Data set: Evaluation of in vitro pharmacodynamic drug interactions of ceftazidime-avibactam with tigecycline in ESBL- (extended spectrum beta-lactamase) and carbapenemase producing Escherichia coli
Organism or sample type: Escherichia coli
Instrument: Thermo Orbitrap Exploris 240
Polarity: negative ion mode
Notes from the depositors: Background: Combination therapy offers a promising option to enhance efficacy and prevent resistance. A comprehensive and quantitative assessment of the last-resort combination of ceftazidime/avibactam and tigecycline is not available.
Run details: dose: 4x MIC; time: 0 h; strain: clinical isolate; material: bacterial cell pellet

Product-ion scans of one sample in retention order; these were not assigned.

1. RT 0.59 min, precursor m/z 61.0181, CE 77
|m/z|int|
|:-:|:-:|
|60.9932|1|
|61.0182|100|

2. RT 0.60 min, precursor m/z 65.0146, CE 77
|m/z|int|
|:-:|:-:|
|50.9448|1|
|65.0146|100|

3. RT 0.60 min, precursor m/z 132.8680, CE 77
|m/z|int|
|:-:|:-:|
|41.0146|18|
|65.0146|28|
|106.0415|6|
|132.8681|100|

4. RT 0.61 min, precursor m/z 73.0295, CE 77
|m/z|int|
|:-:|:-:|
|73.0296|100|

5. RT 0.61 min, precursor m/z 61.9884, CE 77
|m/z|int|
|:-:|:-:|
|45.9935|9|
|61.9884|100|

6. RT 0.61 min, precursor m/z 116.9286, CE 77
|m/z|int|
|:-:|:-:|
|42.0224|2|
|55.9302|2|
|90.0100|5|
|99.9260|27|
|116.9287|100|

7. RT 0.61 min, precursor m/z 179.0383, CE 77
|m/z|int|
|:-:|:-:|
|65.4851|94|
|68.4427|100|
|77.5132|89|
|86.5341|83|
|120.1121|85|
|140.4973|85|

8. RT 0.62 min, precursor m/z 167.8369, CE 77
|m/z|int|
|:-:|:-:|
|85.9555|9|
|132.8680|100|
|144.0657|9|
|167.8365|14|

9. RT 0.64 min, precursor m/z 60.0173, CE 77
|m/z|int|
|:-:|:-:|
|59.9854|2|
|60.0173|100|

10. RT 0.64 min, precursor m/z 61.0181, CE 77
|m/z|int|
|:-:|:-:|
|60.9933|1|
|61.0182|100|

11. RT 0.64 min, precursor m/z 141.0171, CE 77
|m/z|int|
|:-:|:-:|
|50.0743|2|
|51.0070|2|
|59.0139|100|
|86.0493|2|
|113.0704|4|

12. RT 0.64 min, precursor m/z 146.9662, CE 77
|m/z|int|
|:-:|:-:|
|41.2548|4|
|61.9884|100|
|71.7001|4|
|107.0246|4|
|144.6762|4|

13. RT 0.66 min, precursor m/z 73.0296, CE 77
|m/z|int|
|:-:|:-:|
|73.0296|100|

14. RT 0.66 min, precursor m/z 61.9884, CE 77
|m/z|int|
|:-:|:-:|
|45.9935|9|
|61.9885|100|

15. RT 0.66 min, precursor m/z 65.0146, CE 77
|m/z|int|
|:-:|:-:|
|64.0068|2|
|65.0146|100|

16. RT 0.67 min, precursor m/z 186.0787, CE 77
|m/z|int|
|:-:|:-:|
|65.0148|38|
|93.9171|36|
|97.0891|28|
|105.8717|32|
|121.0524|100|
|125.0977|56|
|132.0563|28|
|144.0573|36|
|159.0683|52|
|186.0804|63|

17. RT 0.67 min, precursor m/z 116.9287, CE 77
|m/z|int|
|:-:|:-:|
|42.9033|2|
|90.0098|9|
|99.9260|40|
|116.9285|100|

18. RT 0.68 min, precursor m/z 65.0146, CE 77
|m/z|int|
|:-:|:-:|
|42.1692|100|

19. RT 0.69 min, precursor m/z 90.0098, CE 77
|m/z|int|
|:-:|:-:|
|47.1259|4|
|53.2120|4|
|57.8221|4|
|63.8077|4|
|67.3509|4|
|90.0099|100|

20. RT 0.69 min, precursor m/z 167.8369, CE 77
|m/z|int|
|:-:|:-:|
|44.9875|8|
|51.2185|6|
|76.7184|7|
|127.1932|7|
|132.8680|100|
|144.3990|7|

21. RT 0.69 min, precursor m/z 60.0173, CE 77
|m/z|int|
|:-:|:-:|
|59.9854|3|
|60.0173|100|

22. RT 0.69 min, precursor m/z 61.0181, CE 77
|m/z|int|
|:-:|:-:|
|60.9931|1|
|61.0181|100|

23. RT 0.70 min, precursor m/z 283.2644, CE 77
|m/z|int|
|:-:|:-:|
|283.2644|100|
|283.3481|1|

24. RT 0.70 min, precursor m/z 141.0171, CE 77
|m/z|int|
|:-:|:-:|
|52.6119|2|
|59.0139|100|
|75.5337|2|

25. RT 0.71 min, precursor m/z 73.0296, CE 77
|m/z|int|
|:-:|:-:|
|73.0296|100|

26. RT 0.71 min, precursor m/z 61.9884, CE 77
|m/z|int|
|:-:|:-:|
|45.9935|8|
|61.9885|100|

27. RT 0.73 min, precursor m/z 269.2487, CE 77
|m/z|int|
|:-:|:-:|
|269.1758|1|
|269.1852|1|
|269.2488|100|

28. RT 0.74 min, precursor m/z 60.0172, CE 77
|m/z|int|
|:-:|:-:|
|59.9855|1|
|60.0173|100|

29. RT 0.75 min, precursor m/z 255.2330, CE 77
|m/z|int|
|:-:|:-:|
|255.1622|1|
|255.2331|100|
|255.2878|1|

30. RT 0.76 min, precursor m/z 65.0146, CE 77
|m/z|int|
|:-:|:-:|
|64.0068|3|
|64.0432|1|
|65.0146|100|

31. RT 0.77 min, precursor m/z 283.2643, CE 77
|m/z|int|
|:-:|:-:|
|283.1805|1|
|283.2644|100|
|283.3298|1|
|283.3446|1|

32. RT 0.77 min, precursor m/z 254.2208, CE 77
|m/z|int|
|:-:|:-:|
|58.6366|1|
|81.7420|1|
|123.8636|1|
|199.1345|3|
|254.2209|100|

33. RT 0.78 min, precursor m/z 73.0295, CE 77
|m/z|int|
|:-:|:-:|
|73.0296|100|

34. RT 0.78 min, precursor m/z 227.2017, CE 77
|m/z|int|
|:-:|:-:|
|57.0346|1|
|227.2018|100|

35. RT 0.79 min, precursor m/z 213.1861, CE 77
|m/z|int|
|:-:|:-:|
|156.0701|1|
|213.1861|100|

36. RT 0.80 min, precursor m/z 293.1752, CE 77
|m/z|int|
|:-:|:-:|
|71.0139|8|
|79.9574|21|
|81.9530|4|
|95.9520|4|
|96.9602|63|
|192.1155|7|
|193.1596|4|
|220.1469|52|
|221.1548|100|
|236.0757|2|
|236.1056|72|
|249.1854|4|
|293.1780|72|

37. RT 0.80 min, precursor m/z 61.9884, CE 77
|m/z|int|
|:-:|:-:|
|44.0069|1|
|45.9935|7|
|61.9884|100|

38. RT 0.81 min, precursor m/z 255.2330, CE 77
|m/z|int|
|:-:|:-:|
|255.2061|3|
|255.2330|100|
|255.3025|1|

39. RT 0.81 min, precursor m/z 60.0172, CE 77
|m/z|int|
|:-:|:-:|
|59.9854|1|
|60.0173|100|

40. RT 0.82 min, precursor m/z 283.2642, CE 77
|m/z|int|
|:-:|:-:|
|283.1080|1|
|283.1863|1|
|283.1964|1|
|283.2644|100|
|283.3466|1|

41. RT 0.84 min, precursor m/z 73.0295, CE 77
|m/z|int|
|:-:|:-:|
|73.0296|100|

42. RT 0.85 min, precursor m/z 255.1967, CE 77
|m/z|int|
|:-:|:-:|
|183.1392|13|
|255.1992|100|

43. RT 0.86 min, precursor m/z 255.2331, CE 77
|m/z|int|
|:-:|:-:|
|183.1389|1|
|255.2330|100|

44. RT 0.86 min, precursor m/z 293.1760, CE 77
|m/z|int|
|:-:|:-:|
|71.0139|6|
|96.9600|2|
|136.0894|5|
|192.1158|10|
|193.1600|12|
|218.0942|2|
|220.1471|50|
|221.1549|100|
|236.1057|70|
|249.1860|5|
|293.1776|4|

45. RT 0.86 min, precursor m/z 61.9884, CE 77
|m/z|int|
|:-:|:-:|
|45.9936|7|
|61.9885|100|

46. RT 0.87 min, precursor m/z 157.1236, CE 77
|m/z|int|
|:-:|:-:|
|157.1237|100|
|157.1579|1|

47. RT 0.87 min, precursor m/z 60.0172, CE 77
|m/z|int|
|:-:|:-:|
|59.0140|1|
|59.9853|1|
|60.0173|100|

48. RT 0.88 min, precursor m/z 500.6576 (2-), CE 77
|m/z|int|
|:-:|:-:|
|105.8944|4|
|107.0363|10|
|132.9205|4|
|134.0475|100|
|158.9258|24|
|174.9796|9|
|207.6010|5|
|208.0383|6|
|211.0023|10|
|257.9480|4|
|269.1950|9|
|272.9579|9|
|287.4022|4|
|339.0787|17|
|346.0581|8|
|357.0880|7|
|408.0125|14|
|550.4015|5|
|566.1779|5|
|575.2919|10|
|593.3046|6|
|651.0860|6|
|655.2605|18|
|686.1385|8|

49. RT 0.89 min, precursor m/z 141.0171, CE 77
|m/z|int|
|:-:|:-:|
|59.0139|100|

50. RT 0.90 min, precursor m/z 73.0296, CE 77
|m/z|int|
|:-:|:-:|
|73.0296|100|

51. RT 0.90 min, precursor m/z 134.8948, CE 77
|m/z|int|
|:-:|:-:|
|99.9260|11|
|119.0073|1|
|134.8949|100|
